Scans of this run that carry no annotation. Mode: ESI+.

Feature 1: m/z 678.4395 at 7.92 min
Product m/z,rel_int
103.044,0.02
117.096,0.06
157.127,0.02
175.138,0.03
233.180,0.02
313.200,0.02
347.172,0.02
389.252,0.02
405.211,0.01
463.252,0.02
521.296,0.01
637.379,0.02
638.380,0.02
642.944,0.01
649.428,0.02
649.940,0.01
676.418,0.02
678.439,1.00

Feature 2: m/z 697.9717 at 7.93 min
Product m/z,rel_int
87.050,0.38
103.044,0.27
115.082,0.26
117.096,0.79
157.127,0.27
175.138,0.65
176.139,0.21
186.133,0.32
233.179,0.25
255.159,0.21
371.238,0.21
449.242,0.25
507.280,0.33
623.362,0.27
681.407,0.26
693.969,0.24
694.463,1.00
694.967,0.51

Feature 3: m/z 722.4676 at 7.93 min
Product m/z,rel_int
87.050,0.02
99.086,0.03
117.096,0.06
131.077,0.03
133.092,0.01
157.126,0.03
175.138,0.05
215.169,0.01
233.179,0.03
313.204,0.02
389.251,0.01
435.214,0.02
493.273,0.02
551.302,0.02
609.340,0.02
667.379,0.02
686.922,0.02
722.464,1.00

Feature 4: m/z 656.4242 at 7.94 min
Product m/z,rel_int
99.084,0.02
103.044,0.02
117.096,0.03
131.075,0.02
157.109,0.01
175.138,0.04
186.129,0.01
233.178,0.02
361.189,0.02
419.228,0.02
505.332,0.01
535.306,0.02
593.354,0.02
620.415,0.02
620.917,0.01
627.928,0.02
651.398,0.01
656.425,1.00

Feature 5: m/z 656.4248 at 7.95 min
Product m/z,rel_int
99.086,0.02
103.045,0.02
108.092,0.01
117.097,0.05
131.076,0.02
175.138,0.04
186.129,0.01
233.179,0.03
255.160,0.02
331.214,0.01
361.184,0.02
389.256,0.02
419.227,0.01
477.267,0.01
535.317,0.01
627.424,0.02
651.393,0.02
656.424,1.00

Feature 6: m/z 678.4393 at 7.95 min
Product m/z,rel_int
87.049,0.01
99.087,0.01
103.044,0.02
117.096,0.04
175.137,0.05
186.128,0.01
233.178,0.02
313.201,0.01
347.171,0.02
389.252,0.01
405.214,0.02
447.294,0.01
463.251,0.01
521.294,0.02
579.336,0.02
637.376,0.02
649.434,0.01
678.437,1.00

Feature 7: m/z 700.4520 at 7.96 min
Product m/z,rel_int
87.050,0.03
115.080,0.01
117.095,0.05
157.109,0.03
175.138,0.06
176.141,0.01
186.130,0.02
233.178,0.04
291.217,0.01
313.206,0.01
389.254,0.03
391.195,0.01
447.295,0.01
507.279,0.01
565.326,0.02
671.455,0.02
681.414,0.02
700.451,1.00

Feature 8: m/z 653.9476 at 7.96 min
Product m/z,rel_int
87.050,0.32
99.085,0.24
103.044,0.26
117.096,1.00
131.075,0.25
157.126,0.32
175.137,0.76
186.127,0.29
233.178,0.31
331.208,0.25
477.269,0.33
535.311,0.26
593.352,0.30
627.421,0.25
627.922,0.26
650.439,0.26
651.395,0.25
652.398,0.27

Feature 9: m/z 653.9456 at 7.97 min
Product m/z,rel_int
87.049,0.29
103.044,0.32
117.097,1.00
157.127,0.32
175.138,0.59
186.128,0.27
233.179,0.59
331.212,0.27
361.185,0.52
389.258,0.25
419.227,0.35
477.266,0.48
535.312,0.30
593.350,0.37
627.420,0.47
627.924,0.33
650.440,0.25
651.397,0.39

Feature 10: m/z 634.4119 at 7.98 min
Product m/z,rel_int
81.037,0.01
99.086,0.01
103.045,0.02
115.081,0.01
117.095,0.05
157.128,0.02
175.137,0.03
233.179,0.02
313.202,0.01
317.157,0.01
331.209,0.01
375.199,0.02
433.247,0.02
549.323,0.02
605.411,0.01
607.365,0.01
631.452,0.01
634.411,1.00

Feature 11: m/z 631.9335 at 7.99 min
Product m/z,rel_int
99.087,0.24
103.044,0.36
115.079,0.33
117.097,1.00
157.129,0.32
161.085,0.27
175.137,0.59
186.128,0.33
255.163,0.28
375.203,0.47
389.252,0.35
433.242,0.40
491.291,0.26
549.329,0.41
605.418,0.35
605.914,0.43
607.369,0.61
628.409,0.29

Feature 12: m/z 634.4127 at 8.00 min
Product m/z,rel_int
87.050,0.01
103.042,0.02
117.094,0.04
157.108,0.01
175.137,0.02
233.180,0.02
331.211,0.01
371.241,0.01
375.202,0.01
389.255,0.02
433.241,0.02
491.283,0.02
549.324,0.02
605.406,0.02
605.908,0.02
607.367,0.02
631.456,0.01
634.412,1.00

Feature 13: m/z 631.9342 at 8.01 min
Product m/z,rel_int
103.045,0.99
117.095,1.00
157.129,0.30
175.137,0.98
186.129,0.48
233.180,0.56
313.199,0.31
375.200,0.59
389.254,0.46
433.246,0.53
447.294,0.30
491.283,0.37
549.326,0.38
605.413,0.69
605.910,0.31
607.370,0.47
628.426,0.50
629.427,0.46

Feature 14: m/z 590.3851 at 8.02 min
Product m/z,rel_int
81.038,0.02
87.046,0.02
99.086,0.03
131.076,0.08
157.110,0.03
255.164,0.03
389.255,0.04
403.226,0.02
411.371,0.03
447.294,0.03
505.340,0.03
532.686,0.04
533.027,0.03
554.373,0.36
554.874,0.27
555.381,0.10
587.412,0.02
590.385,1.00

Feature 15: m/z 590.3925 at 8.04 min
Product m/z,rel_int
99.087,0.04
117.097,0.04
131.074,0.10
175.134,0.03
233.180,0.04
377.220,0.03
389.255,0.05
447.298,0.05
519.324,0.05
554.375,0.42
554.877,0.37
555.385,0.14
555.879,0.03
587.557,0.03
588.319,0.05
590.387,1.00

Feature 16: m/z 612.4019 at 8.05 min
Product m/z,rel_int
81.038,0.02
99.085,0.01
117.059,0.03
117.096,0.04
137.110,0.01
157.128,0.02
175.139,0.02
233.178,0.01
255.163,0.01
279.235,0.04
389.218,0.02
389.255,0.01
447.265,0.03
505.321,0.02
563.344,0.02
583.398,0.05
583.900,0.02
612.397,1.00

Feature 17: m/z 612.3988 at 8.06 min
Product m/z,rel_int
117.061,0.01
117.097,0.02
121.104,0.01
175.138,0.02
261.226,0.01
279.235,0.03
313.198,0.01
331.210,0.01
371.238,0.01
389.215,0.02
389.252,0.02
447.261,0.02
505.295,0.02
563.348,0.02
583.396,0.04
583.901,0.03
584.398,0.02
612.398,1.00

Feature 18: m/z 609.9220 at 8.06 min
Product m/z,rel_int
117.060,0.39
117.096,1.00
131.075,0.34
157.129,0.42
175.137,0.62
261.226,0.28
389.221,0.52
447.259,0.43
447.287,0.42
505.309,0.30
563.340,0.39
564.350,0.28
583.396,0.65
583.888,0.44
606.415,0.27
606.716,0.30
607.047,0.27
607.436,0.34

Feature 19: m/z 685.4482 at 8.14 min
Product m/z,rel_int
103.044,0.03
117.096,0.05
157.108,0.02
175.137,0.04
186.127,0.02
233.180,0.02
303.142,0.02
313.202,0.02
389.252,0.03
447.298,0.02
477.270,0.02
535.309,0.02
593.353,0.02
594.351,0.02
651.395,0.03
656.439,0.01
683.481,0.02
685.445,1.00

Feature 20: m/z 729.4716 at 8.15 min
Product m/z,rel_int
87.050,0.02
108.091,0.02
117.096,0.08
157.109,0.03
175.137,0.07
186.128,0.04
215.153,0.02
233.178,0.03
313.204,0.02
371.243,0.02
389.250,0.03
391.198,0.02
447.296,0.03
449.236,0.03
507.276,0.02
681.399,0.03
700.476,0.02
729.472,1.00

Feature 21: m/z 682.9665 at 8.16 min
Product m/z,rel_int
87.050,0.27
103.044,0.44
115.081,0.31
117.096,1.00
147.070,0.26
157.111,0.28
157.127,0.34
175.137,0.83
186.130,0.41
205.110,0.28
233.180,0.46
313.200,0.30
389.258,0.37
419.229,0.43
535.306,0.29
593.350,0.29
651.391,0.42
679.461,0.43

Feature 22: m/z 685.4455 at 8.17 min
Product m/z,rel_int
87.051,0.02
103.044,0.02
117.097,0.05
157.112,0.01
157.127,0.02
175.137,0.04
186.129,0.02
233.177,0.01
313.202,0.02
361.184,0.02
389.255,0.03
419.223,0.02
447.293,0.02
477.266,0.02
535.311,0.02
593.354,0.02
651.392,0.03
685.445,1.00

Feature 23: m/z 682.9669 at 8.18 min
Product m/z,rel_int
103.043,0.38
117.096,0.89
157.110,0.34
157.129,0.32
175.137,1.00
186.129,0.32
233.179,0.40
313.197,0.28
331.212,0.24
389.251,0.42
419.229,0.39
447.295,0.27
477.271,0.31
535.306,0.33
593.352,0.42
651.396,0.30
679.455,0.36
679.963,0.29

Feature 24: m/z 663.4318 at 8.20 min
Product m/z,rel_int
99.086,0.02
103.044,0.04
117.096,0.04
157.127,0.02
175.135,0.03
233.181,0.02
313.202,0.02
317.157,0.02
331.214,0.02
375.200,0.02
389.250,0.03
491.285,0.03
549.326,0.02
607.369,0.03
634.429,0.02
634.929,0.02
661.464,0.03
663.432,1.00

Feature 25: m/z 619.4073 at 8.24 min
Product m/z,rel_int
117.097,0.09
131.076,0.12
133.090,0.04
175.136,0.06
279.242,0.06
307.227,0.06
337.236,0.39
338.244,0.08
389.253,0.07
447.292,0.08
540.003,0.06
577.358,0.05
583.397,0.44
583.900,0.19
584.401,0.08
596.726,0.04
597.058,0.05
619.406,1.00

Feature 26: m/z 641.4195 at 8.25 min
Product m/z,rel_int
115.081,0.01
117.061,0.02
117.096,0.04
175.138,0.03
233.178,0.02
313.201,0.01
331.175,0.01
389.217,0.03
389.250,0.02
447.257,0.03
505.299,0.04
563.341,0.01
581.383,0.02
612.418,0.04
612.912,0.02
613.425,0.01
621.394,0.02
641.418,1.00

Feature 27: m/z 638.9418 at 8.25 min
Product m/z,rel_int
99.087,0.34
115.079,0.30
117.060,0.29
117.096,1.00
157.126,0.29
175.137,0.74
331.217,0.33
389.223,0.50
447.252,0.34
447.294,0.28
505.303,0.35
563.341,0.52
581.387,0.54
612.419,0.93
612.922,0.53
621.382,0.38
635.420,0.50
637.390,0.30

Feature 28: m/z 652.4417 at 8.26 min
Product m/z,rel_int
87.049,0.45
103.044,0.43
108.091,0.44
117.097,0.52
175.139,0.46
313.204,0.43
477.297,0.48
549.314,0.54
596.058,0.63
596.396,0.51
607.368,0.55
648.898,0.45
648.927,0.57
649.411,1.00
649.911,0.43
650.082,0.68
650.404,0.83
650.738,0.45

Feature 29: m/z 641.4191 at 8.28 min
Product m/z,rel_int
99.084,0.01
117.059,0.02
117.097,0.04
157.125,0.01
175.137,0.03
233.178,0.02
313.201,0.01
331.173,0.02
389.214,0.02
389.254,0.02
447.259,0.04
505.323,0.01
563.345,0.03
612.413,0.05
612.914,0.04
613.412,0.01
621.385,0.02
641.419,1.00

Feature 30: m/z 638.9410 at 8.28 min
Product m/z,rel_int
117.060,0.31
117.095,0.93
157.125,0.46
175.137,0.81
186.119,0.27
233.178,0.34
313.201,0.30
389.216,0.55
389.262,0.25
390.254,0.29
447.258,0.59
505.304,0.47
563.343,0.53
612.418,1.00
612.916,0.45
621.382,0.28
635.431,0.42
636.074,0.35

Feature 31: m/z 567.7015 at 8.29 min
Product m/z,rel_int
115.081,0.06
117.096,0.29
157.111,0.08
177.116,0.06
233.175,0.05
253.218,0.06
313.200,0.06
331.207,0.06
372.243,0.06
375.221,0.06
389.258,0.08
447.299,0.08
462.791,0.06
495.288,0.06
521.322,0.05
553.329,0.06
565.694,0.05
567.704,1.00

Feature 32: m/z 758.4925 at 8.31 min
Product m/z,rel_int
87.049,0.03
99.087,0.02
117.096,0.06
157.108,0.03
157.126,0.02
175.138,0.07
186.128,0.02
233.178,0.03
389.255,0.03
391.198,0.02
447.292,0.02
449.237,0.02
507.283,0.02
565.317,0.02
623.355,0.03
681.404,0.02
739.449,0.03
758.493,1.00

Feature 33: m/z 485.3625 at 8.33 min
Product m/z,rel_int
483.384,0.20
485.363,1.00

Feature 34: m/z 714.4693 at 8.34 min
Product m/z,rel_int
99.087,0.01
103.044,0.01
117.096,0.06
157.107,0.02
175.138,0.03
186.130,0.04
233.180,0.02
313.205,0.02
389.253,0.02
419.226,0.02
447.296,0.01
477.270,0.03
505.337,0.02
535.308,0.02
593.347,0.02
651.393,0.02
709.426,0.03
714.466,1.00

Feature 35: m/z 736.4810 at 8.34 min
Product m/z,rel_int
103.043,0.02
117.096,0.06
157.108,0.02
157.126,0.02
175.137,0.05
186.128,0.03
233.179,0.02
313.202,0.02
347.170,0.03
389.252,0.02
405.211,0.02
447.292,0.03
463.256,0.02
505.333,0.02
579.333,0.02
637.385,0.02
695.422,0.03
736.479,1.00

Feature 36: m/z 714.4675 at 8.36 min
Product m/z,rel_int
117.096,0.04
147.070,0.02
157.111,0.02
157.125,0.02
175.138,0.03
186.128,0.02
233.178,0.03
313.202,0.02
361.188,0.02
389.254,0.03
419.229,0.02
447.291,0.02
477.266,0.02
535.309,0.02
593.354,0.02
651.399,0.03
709.438,0.03
714.466,1.00

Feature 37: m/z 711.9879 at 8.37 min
Product m/z,rel_int
103.044,0.59
117.096,0.96
157.108,0.44
157.128,0.33
175.136,1.00
186.130,0.39
233.180,0.53
313.199,0.37
389.255,0.65
419.226,0.50
447.298,0.45
477.265,0.59
505.337,0.35
535.310,0.45
593.352,0.35
685.464,0.40
708.477,0.40
709.445,0.55

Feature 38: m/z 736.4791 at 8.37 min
Product m/z,rel_int
103.044,0.03
108.091,0.02
115.080,0.03
117.095,0.06
157.108,0.03
175.138,0.07
186.130,0.02
233.178,0.03
347.172,0.02
389.253,0.05
447.294,0.05
463.253,0.02
505.339,0.03
579.340,0.02
637.374,0.02
695.418,0.02
696.423,0.02
736.478,1.00

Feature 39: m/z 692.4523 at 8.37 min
Product m/z,rel_int
103.043,0.03
115.080,0.02
117.096,0.07
157.108,0.02
157.128,0.02
175.137,0.03
233.178,0.02
313.199,0.02
331.210,0.02
389.257,0.02
433.247,0.02
491.285,0.03
549.324,0.02
607.365,0.03
663.449,0.02
663.949,0.02
665.406,0.03
692.453,1.00

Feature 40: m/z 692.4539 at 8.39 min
Product m/z,rel_int
117.096,0.04
157.110,0.03
157.126,0.02
175.138,0.04
186.131,0.02
233.177,0.03
255.160,0.01
331.213,0.02
375.201,0.03
389.251,0.02
433.245,0.03
447.293,0.02
491.288,0.02
549.325,0.02
607.366,0.02
665.410,0.02
666.404,0.02
692.453,1.00

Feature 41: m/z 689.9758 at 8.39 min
Product m/z,rel_int
99.085,0.22
103.045,0.28
115.080,0.25
117.096,1.00
157.127,0.23
175.136,0.72
233.179,0.41
331.213,0.18
375.201,0.24
389.256,0.40
433.240,0.47
491.284,0.18
505.335,0.22
549.324,0.34
607.369,0.26
663.455,0.19
665.413,0.25
686.965,0.20

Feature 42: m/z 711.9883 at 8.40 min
Product m/z,rel_int
99.086,0.24
103.045,0.34
117.095,0.85
157.127,0.37
175.136,0.57
233.178,0.31
313.201,0.29
331.213,0.24
389.250,0.26
477.270,0.32
535.313,0.34
593.350,0.33
651.392,0.29
708.480,1.00
708.785,0.54
708.981,0.30
709.126,0.57
709.442,0.53

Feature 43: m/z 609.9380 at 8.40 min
Product m/z,rel_int
117.096,0.19
135.122,0.12
149.138,0.17
161.138,0.11
175.138,0.20
203.184,0.18
205.200,0.15
229.201,0.11
257.229,0.19
285.260,0.18
331.211,0.11
369.354,1.00
370.359,0.27
447.296,0.16
505.336,0.14
563.380,0.16
606.383,0.15
606.724,0.11

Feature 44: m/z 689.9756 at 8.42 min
Product m/z,rel_int
99.085,0.19
103.044,0.28
115.081,0.25
117.096,1.00
133.090,0.20
157.126,0.25
175.136,0.54
186.128,0.26
233.179,0.35
375.201,0.23
433.247,0.30
447.293,0.38
491.279,0.20
549.329,0.25
607.364,0.34
665.414,0.26
686.465,0.66
686.964,0.34

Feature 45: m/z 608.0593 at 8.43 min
Product m/z,rel_int
95.090,0.12
109.107,0.15
117.096,0.13
135.120,0.15
149.137,0.21
163.154,0.13
189.167,0.16
203.184,0.18
205.200,0.14
217.199,0.14
243.213,0.11
257.231,0.20
285.260,0.16
369.353,1.00
370.358,0.38
447.297,0.12
606.050,0.18
606.389,0.21

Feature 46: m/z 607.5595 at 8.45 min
Product m/z,rel_int
117.097,0.17
123.121,0.15
135.122,0.17
149.138,0.23
163.156,0.12
175.142,0.10
203.184,0.18
205.201,0.14
243.213,0.11
257.228,0.11
259.246,0.12
285.261,0.19
287.277,0.12
369.356,1.00
370.359,0.34
371.360,0.10
505.338,0.18
605.406,0.10

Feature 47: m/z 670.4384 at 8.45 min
Product m/z,rel_int
117.061,0.02
117.096,0.05
157.125,0.02
175.138,0.03
233.178,0.02
331.208,0.02
371.239,0.02
389.217,0.03
389.252,0.04
447.268,0.03
447.287,0.02
505.300,0.02
563.342,0.03
621.383,0.02
622.382,0.02
641.438,0.03
641.936,0.04
670.440,1.00

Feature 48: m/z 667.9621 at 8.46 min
Product m/z,rel_int
117.060,0.20
117.096,0.63
175.135,0.59
186.128,0.25
233.177,0.22
313.200,0.21
389.221,0.31
389.252,0.35
429.279,0.22
447.258,0.36
563.344,0.23
621.386,0.27
641.434,0.40
641.939,0.32
664.455,0.22
664.762,0.93
665.100,1.00
665.429,0.93

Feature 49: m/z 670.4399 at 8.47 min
Product m/z,rel_int
117.059,0.02
117.096,0.06
175.137,0.04
186.129,0.02
233.177,0.02
313.201,0.02
331.176,0.02
331.213,0.02
389.218,0.03
389.253,0.03
447.268,0.03
505.299,0.02
505.336,0.02
563.344,0.03
621.383,0.03
641.435,0.03
641.941,0.03
670.439,1.00

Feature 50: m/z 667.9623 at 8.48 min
Product m/z,rel_int
115.079,0.15
117.060,0.16
117.096,0.35
157.108,0.26
175.138,0.26
233.178,0.26
313.200,0.14
389.215,0.20
389.253,0.21
447.260,0.23
505.308,0.20
641.440,0.26
641.937,0.16
664.460,0.19
664.765,0.85
665.098,1.00
665.434,0.88
665.767,0.19

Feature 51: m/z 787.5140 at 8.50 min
Product m/z,rel_int
87.051,0.03
99.084,0.03
103.045,0.03
117.096,0.08
157.108,0.03
157.130,0.04
175.137,0.08
186.128,0.05
233.177,0.03
389.256,0.04
391.196,0.03
447.291,0.04
449.237,0.02
505.337,0.03
623.363,0.03
681.407,0.03
739.445,0.03
787.512,1.00

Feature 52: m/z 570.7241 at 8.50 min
Product m/z,rel_int
89.066,0.71
117.096,0.82
133.089,0.48
175.136,0.59
331.209,0.63
371.233,0.29
389.250,0.84
393.214,0.53
447.288,0.67
451.256,0.38
505.337,0.49
509.298,0.49
527.337,0.52
556.355,0.42
563.375,0.40
567.332,1.00
567.858,0.29
568.350,0.40

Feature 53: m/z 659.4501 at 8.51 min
Product m/z,rel_int
99.085,0.34
117.062,0.36
117.097,0.96
133.089,0.57
157.128,0.44
175.099,0.32
175.137,1.00
177.117,0.30
313.206,0.29
331.212,0.34
389.224,0.28
389.248,0.33
447.264,0.58
505.309,0.33
563.344,0.30
621.381,0.54
635.741,0.31
656.430,0.34

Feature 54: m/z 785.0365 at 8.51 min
Product m/z,rel_int
99.085,0.38
103.044,0.20
115.080,0.30
117.097,1.00
157.125,0.24
175.137,0.74
186.130,0.29
233.179,0.37
291.220,0.22
391.196,0.21
447.295,0.21
505.337,0.23
565.321,0.25
623.370,0.23
739.446,0.27
781.025,0.40
781.525,0.72
782.025,0.33

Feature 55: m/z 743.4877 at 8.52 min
Product m/z,rel_int
87.048,0.02
99.086,0.03
103.045,0.03
117.096,0.09
157.111,0.03
157.125,0.03
175.138,0.07
186.129,0.04
233.179,0.02
389.253,0.05
419.227,0.03
447.294,0.03
505.336,0.02
535.309,0.03
593.351,0.03
651.390,0.03
709.437,0.04
743.488,1.00

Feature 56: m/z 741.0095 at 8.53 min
Product m/z,rel_int
99.086,0.36
103.045,0.25
115.080,0.34
117.096,1.00
157.124,0.33
175.137,0.84
186.129,0.27
233.177,0.40
313.202,0.24
389.252,0.31
438.288,0.25
447.292,0.45
477.269,0.21
505.338,0.35
593.355,0.21
651.390,0.20
709.436,0.32
737.498,0.34

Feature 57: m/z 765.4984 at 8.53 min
Product m/z,rel_int
99.085,0.03
103.044,0.02
117.096,0.08
157.107,0.04
157.126,0.03
175.137,0.06
186.129,0.05
233.178,0.04
347.170,0.02
389.253,0.03
405.213,0.02
447.294,0.03
521.289,0.02
579.333,0.03
637.379,0.03
695.423,0.04
753.465,0.02
765.500,1.00

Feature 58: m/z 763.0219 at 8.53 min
Product m/z,rel_int
103.043,0.26
115.079,0.29
117.095,1.00
157.108,0.24
157.126,0.39
175.137,0.70
186.127,0.50
233.178,0.37
389.256,0.28
405.212,0.26
447.293,0.40
463.254,0.24
579.333,0.24
637.381,0.24
695.422,0.28
753.469,0.29
759.004,0.25
759.510,0.49

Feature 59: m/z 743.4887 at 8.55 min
Product m/z,rel_int
99.086,0.02
103.044,0.02
117.097,0.08
157.108,0.03
175.137,0.04
186.130,0.04
313.202,0.02
331.211,0.02
389.250,0.04
419.229,0.03
447.295,0.05
477.270,0.02
505.339,0.03
593.352,0.02
621.416,0.02
651.394,0.03
709.433,0.03
743.487,1.00

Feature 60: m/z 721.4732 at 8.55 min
Product m/z,rel_int
99.086,0.02
103.044,0.03
108.091,0.02
117.096,0.07
175.138,0.07
186.128,0.02
233.177,0.02
313.201,0.02
375.205,0.02
389.255,0.04
433.243,0.03
447.293,0.03
491.285,0.03
505.339,0.03
549.323,0.02
607.365,0.03
665.411,0.03
721.473,1.00

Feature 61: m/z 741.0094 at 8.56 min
Product m/z,rel_int
99.085,0.29
115.081,0.27
117.096,1.00
157.108,0.39
157.127,0.44
175.138,0.74
186.129,0.33
233.179,0.51
389.255,0.43
419.228,0.24
447.295,0.43
477.268,0.34
505.342,0.21
535.310,0.25
593.354,0.29
651.391,0.25
709.447,0.22
737.496,0.35

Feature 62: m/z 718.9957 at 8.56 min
Product m/z,rel_int
87.050,0.23
103.044,0.29
108.092,0.28
115.079,0.26
117.095,0.88
157.109,0.28
157.128,0.27
175.137,1.00
186.129,0.36
233.177,0.39
375.204,0.30
389.253,0.43
433.243,0.40
447.291,0.37
491.284,0.29
549.325,0.42
607.363,0.37
665.410,0.40

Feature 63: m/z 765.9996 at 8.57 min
Product m/z,rel_int
87.051,0.04
99.085,0.05
108.092,0.04
115.078,0.05
117.095,0.15
157.126,0.05
175.137,0.10
177.114,0.03
186.129,0.05
389.252,0.04
405.215,0.04
447.295,0.06
505.337,0.04
579.335,0.07
637.381,0.04
695.421,0.05
753.459,0.04
766.002,1.00

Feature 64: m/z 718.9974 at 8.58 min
Product m/z,rel_int
103.044,0.44
108.092,0.32
115.081,0.38
117.096,1.00
157.108,0.39
157.127,0.53
175.139,0.97
186.129,0.27
233.177,0.61
331.212,0.34
375.201,0.27
389.250,0.53
433.244,0.62
447.291,0.33
491.286,0.38
549.329,0.47
607.373,0.34
665.411,0.28

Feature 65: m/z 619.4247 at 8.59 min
Product m/z,rel_int
87.049,0.47
89.066,0.25
99.084,0.35
115.081,0.47
117.096,1.00
133.091,0.37
144.081,0.24
157.127,0.48
175.137,0.69
233.181,0.46
299.140,0.27
313.201,0.26
331.214,0.38
389.257,0.56
447.294,0.30
505.331,0.37
563.379,0.25
597.343,0.31

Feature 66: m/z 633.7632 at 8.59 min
Product m/z,rel_int
99.086,0.30
117.096,1.00
175.138,0.40
233.176,0.27
255.157,0.27
313.202,0.39
331.211,0.36
371.244,0.22
389.253,1.00
390.253,0.26
419.247,0.26
447.292,0.70
477.290,0.23
505.333,0.72
563.378,0.54
621.420,0.52
630.403,0.23
631.401,0.26

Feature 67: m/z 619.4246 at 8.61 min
Product m/z,rel_int
117.096,1.00
133.091,0.43
157.109,0.21
157.128,0.23
175.137,0.38
233.177,0.23
313.201,0.39
331.212,0.22
371.246,0.33
389.255,0.64
447.294,0.40
455.275,0.23
481.258,0.26
505.335,0.49
513.318,0.35
539.301,0.31
563.376,0.34
597.345,0.46

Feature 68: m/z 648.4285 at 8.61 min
Product m/z,rel_int
115.081,0.07
117.096,0.19
133.091,0.07
175.138,0.10
313.201,0.09
389.253,0.12
447.296,0.11
505.333,0.07
519.317,0.07
563.384,0.07
612.416,0.31
612.913,0.17
613.418,0.11
621.421,0.06
645.080,0.08
645.415,0.10
645.470,0.06
648.428,1.00

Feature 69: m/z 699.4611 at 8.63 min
Product m/z,rel_int
99.086,0.02
117.060,0.02
117.096,0.07
157.128,0.02
175.136,0.04
233.180,0.03
331.214,0.02
389.217,0.03
389.249,0.02
447.259,0.03
505.302,0.02
563.344,0.03
639.431,0.02
670.454,0.03
670.956,0.02
679.431,0.02
697.425,0.02
699.460,1.00

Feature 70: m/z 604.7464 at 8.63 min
Product m/z,rel_int
89.065,0.46
115.080,0.38
117.096,1.00
175.136,0.56
233.181,0.27
313.201,0.38
331.214,0.42
369.355,0.47
371.247,0.25
389.255,0.82
404.237,0.31
437.239,0.36
447.294,0.63
505.338,0.65
506.339,0.24
520.324,0.27
553.320,0.37
563.380,0.43

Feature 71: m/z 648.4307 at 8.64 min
Product m/z,rel_int
115.080,0.04
117.096,0.09
131.076,0.06
175.139,0.04
389.248,0.06
447.295,0.07
563.378,0.05
612.420,0.28
612.919,0.17
613.417,0.07
613.930,0.05
644.745,0.07
645.079,0.29
645.416,0.18
645.475,0.06
645.744,0.08
646.082,0.05
648.427,1.00

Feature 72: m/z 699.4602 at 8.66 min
Product m/z,rel_int
117.095,0.06
157.108,0.03
157.126,0.02
175.137,0.04
186.128,0.03
233.180,0.02
371.243,0.02
389.222,0.02
389.249,0.03
447.258,0.03
447.293,0.02
505.300,0.02
563.344,0.02
621.380,0.02
670.456,0.03
670.963,0.02
679.424,0.02
699.461,1.00

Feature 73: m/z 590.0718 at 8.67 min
Product m/z,rel_int
115.081,0.29
117.097,1.00
133.090,0.36
175.137,0.54
233.181,0.32
313.205,0.49
331.211,0.41
371.243,0.50
389.250,0.92
393.211,0.55
411.249,0.29
447.295,0.96
451.254,0.29
498.306,0.35
505.335,0.51
563.371,0.54
567.335,0.62
587.553,0.36

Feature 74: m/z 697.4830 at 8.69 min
Product m/z,rel_int
99.085,0.34
108.091,0.35
117.096,1.00
133.090,0.35
157.126,0.43
175.137,0.58
233.179,0.55
389.217,0.38
389.251,0.45
447.262,0.62
505.303,0.62
505.335,0.45
563.355,0.50
621.386,0.44
670.468,0.47
670.966,0.35
679.420,0.55
693.975,0.60

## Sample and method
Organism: Mus musculus
Acquired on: impact
Material: feces
Method: LC-MS C18 positive ESI, maXis Impact
Treatment: uninfected control
Extract: 50% methanol
Health: healthy
Latitude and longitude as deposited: 32.84 N, 117.26 W
Infection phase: post
Time: day 35 post-infection
